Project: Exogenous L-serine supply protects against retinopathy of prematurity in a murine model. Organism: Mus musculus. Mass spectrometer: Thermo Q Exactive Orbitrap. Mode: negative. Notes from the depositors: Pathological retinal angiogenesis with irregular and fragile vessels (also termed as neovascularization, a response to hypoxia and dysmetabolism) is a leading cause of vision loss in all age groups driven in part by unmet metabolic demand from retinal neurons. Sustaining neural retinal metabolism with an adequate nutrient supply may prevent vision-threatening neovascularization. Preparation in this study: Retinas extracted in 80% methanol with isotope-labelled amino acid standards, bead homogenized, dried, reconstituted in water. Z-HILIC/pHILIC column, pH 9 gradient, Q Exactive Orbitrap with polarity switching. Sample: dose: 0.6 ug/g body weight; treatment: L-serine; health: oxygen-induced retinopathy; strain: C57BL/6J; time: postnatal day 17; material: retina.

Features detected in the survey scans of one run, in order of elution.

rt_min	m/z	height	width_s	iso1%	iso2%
19.41	195.9043	3.0e5	81	-	-
19.41	117.9272	2.4e5	78	-	-
19.41	272.8820	1.8e5	81	-	-
19.44	194.9044	2.1e6	84	-	-
20.33	90.9700	2.4e5	366	-	-
20.36	232.9234	4.3e5	266	-	-
20.45	131.0811	1.4e5	24	4	-
21.21	162.9586	1.2e5	50	-	-
21.65	114.9349	1.5e5	131	-	-
21.79	160.9479	8.8e5	55	-	-
21.79	292.8264	1.1e5	13	-	-
21.81	116.9581	3.0e6	54	1	7
21.81	236.8599	1.1e6	13	2	20
21.81	198.9039	5.6e5	15	2	12
21.81	72.9684	4.4e5	51	-	-
21.81	154.9140	3.0e5	15	-	-
21.81	358.7980	1.6e5	14	3	31
21.84	95.9843	8.1e5	43	1	6
21.84	276.8524	5.4e5	15	-	-
21.89	220.8858	3.3e6	33	2	12
21.89	139.9741	4.6e5	30	-	-
21.92	182.9299	9.6e5	36	-	-
21.92	342.8241	5.4e5	28	4	-
21.92	194.9065	2.5e5	32	-	-
21.92	180.9306	1.8e5	8	-	-
21.92	304.8683	1.6e5	25	-	-
21.92	114.9348	1.4e5	6	-	-
21.94	138.9400	2.0e6	32	-	-
21.94	262.8766	2.6e5	23	-	-
21.99	100.9842	1.8e6	23	1	1
21.99	144.9740	2.8e5	25	-	-
21.99	202.9512	1.1e5	12	-	-
22.02	162.9585	7.4e6	15	1	1
22.02	228.9306	4.1e6	12	2	1
22.02	122.9661	2.8e6	17	1	1
22.02	188.9379	2.6e6	15	2	1
22.02	310.8764	2.3e6	15	3	6
22.02	350.8687	1.4e6	12	3	6
22.02	140.9766	1.2e6	15	1	1
22.02	294.9023	9.4e5	11	3	2
